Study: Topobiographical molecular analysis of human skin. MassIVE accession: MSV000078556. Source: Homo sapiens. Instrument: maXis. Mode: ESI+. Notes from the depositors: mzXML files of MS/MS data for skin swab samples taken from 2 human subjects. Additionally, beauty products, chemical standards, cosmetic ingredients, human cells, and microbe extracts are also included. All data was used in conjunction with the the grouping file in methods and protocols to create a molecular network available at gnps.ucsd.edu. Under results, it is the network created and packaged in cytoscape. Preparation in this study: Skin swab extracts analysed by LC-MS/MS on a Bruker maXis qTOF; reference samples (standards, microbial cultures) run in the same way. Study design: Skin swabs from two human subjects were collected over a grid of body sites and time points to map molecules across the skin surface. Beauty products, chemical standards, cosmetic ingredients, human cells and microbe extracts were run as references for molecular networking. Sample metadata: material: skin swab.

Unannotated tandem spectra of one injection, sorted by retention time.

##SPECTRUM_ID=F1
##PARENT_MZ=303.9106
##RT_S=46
102.0548, 9
129.0661, 13
130.0710, 8
132.1023, 44
147.0762, 69
157.0613, 10
175.0719, 100
188.0227, 8
189.1203, 8
201.1244, 16
219.1337, 96
229.1171, 22
258.1508, 10
265.2442, 8
270.1478, 17
283.0209, 8
287.1162, 8
288.1583, 21

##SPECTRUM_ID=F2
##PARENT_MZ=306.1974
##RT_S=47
102.0554, 4
129.0666, 16
132.1027, 36
147.0758, 73
148.0781, 8
155.1197, 6
157.0600, 10
173.1279, 11
175.0709, 100
176.0728, 7
201.1234, 14
219.1348, 58
220.1338, 7
229.1168, 12
261.1504, 5
270.1456, 6
288.1533, 25
289.1571, 5

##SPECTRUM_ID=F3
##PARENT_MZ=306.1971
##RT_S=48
102.0534, 5
129.0663, 18
132.1012, 38
133.1044, 7
147.0758, 59
148.0815, 8
157.0599, 12
173.1298, 10
175.0710, 100
176.0736, 9
201.1232, 13
219.1333, 74
220.1366, 16
229.1189, 6
242.1522, 4
270.1484, 4
288.1536, 25
289.1531, 6

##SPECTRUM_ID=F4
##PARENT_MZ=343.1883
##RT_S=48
104.9103, 7
105.0333, 31
106.0358, 18
129.1055, 6
135.1231, 6
156.0745, 7
163.0748, 100
164.0782, 17
205.9888, 6
211.0964, 5
213.1611, 9
223.1089, 5
249.1657, 8
263.1237, 6
275.1553, 8
299.2063, 6
309.1543, 7
340.7079, 7

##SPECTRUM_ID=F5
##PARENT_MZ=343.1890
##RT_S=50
104.9062, 5
105.0329, 63
134.0391, 5
163.0751, 100
164.0806, 15
174.9774, 5
175.1212, 7
181.0705, 5
185.1664, 5
209.0821, 7
209.1483, 5
250.1688, 6
272.1690, 5
293.1774, 6
303.1224, 5
328.6547, 5
340.7019, 8
341.1925, 4

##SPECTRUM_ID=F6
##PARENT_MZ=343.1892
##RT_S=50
105.0338, 26
116.0279, 3
163.0747, 100
164.0778, 13
165.9937, 3
185.1655, 3
189.1007, 3
204.9914, 3
208.9011, 3
212.0885, 3
219.1709, 3
226.1664, 3
244.0425, 3
272.1683, 4
273.1868, 3
323.1562, 3
340.7035, 6
341.2039, 3

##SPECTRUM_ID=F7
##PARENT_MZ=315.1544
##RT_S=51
105.0325, 34
106.0489, 7
112.0704, 7
127.9166, 6
130.0889, 6
149.0595, 100
150.0620, 17
161.0817, 6
170.9899, 6
171.1069, 6
183.0746, 7
183.1047, 7
184.1144, 6
203.0972, 7
209.0046, 7
215.1337, 6
297.0519, 6
299.1514, 6

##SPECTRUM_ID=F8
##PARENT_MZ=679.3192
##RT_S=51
151.0903, 4
163.0788, 5
169.0249, 4
199.1358, 4
258.1104, 3
302.9322, 3
337.1040, 36
338.1103, 8
354.9458, 4
365.1367, 100
366.0817, 3
366.1364, 25
453.9893, 3
477.0791, 3
506.9537, 4
544.0563, 4
627.2012, 3
659.5493, 4

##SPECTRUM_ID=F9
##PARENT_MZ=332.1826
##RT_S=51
97.0619, 2
105.0332, 28
113.0808, 3
133.0833, 2
149.0596, 100
150.0642, 15
151.0685, 2
151.0927, 3
156.0845, 3
177.1592, 2
199.0965, 2
203.1057, 3
244.0891, 3
271.1630, 2
285.0609, 2
285.1247, 2
317.1478, 3
321.8102, 3

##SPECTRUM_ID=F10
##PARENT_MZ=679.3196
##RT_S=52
163.0711, 4
199.0936, 3
249.8630, 3
335.2145, 4
337.1049, 60
338.1075, 11
339.1208, 3
340.1174, 4
365.1358, 100
366.1400, 26
367.1371, 3
410.9371, 3
420.8911, 4
425.8000, 3
434.0695, 4
469.8156, 4
523.5291, 4
544.0006, 3

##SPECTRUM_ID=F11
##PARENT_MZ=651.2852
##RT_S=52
181.9223, 4
215.0637, 5
227.9819, 4
243.0278, 4
294.9982, 4
302.0607, 4
306.1379, 4
306.1696, 10
307.1650, 4
311.1011, 4
325.0424, 4
337.1054, 100
338.1084, 20
339.1166, 9
454.1926, 4
463.0078, 4
496.0190, 4
649.4122, 4

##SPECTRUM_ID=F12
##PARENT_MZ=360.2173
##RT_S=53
105.0336, 36
106.0365, 5
141.0877, 2
163.0744, 100
164.0796, 14
165.0804, 3
198.0373, 2
199.1861, 2
202.0815, 2
226.1542, 2
230.1000, 3
242.1792, 2
247.1456, 2
282.9767, 3
291.0977, 3
301.1318, 2
344.0850, 2
344.1255, 2
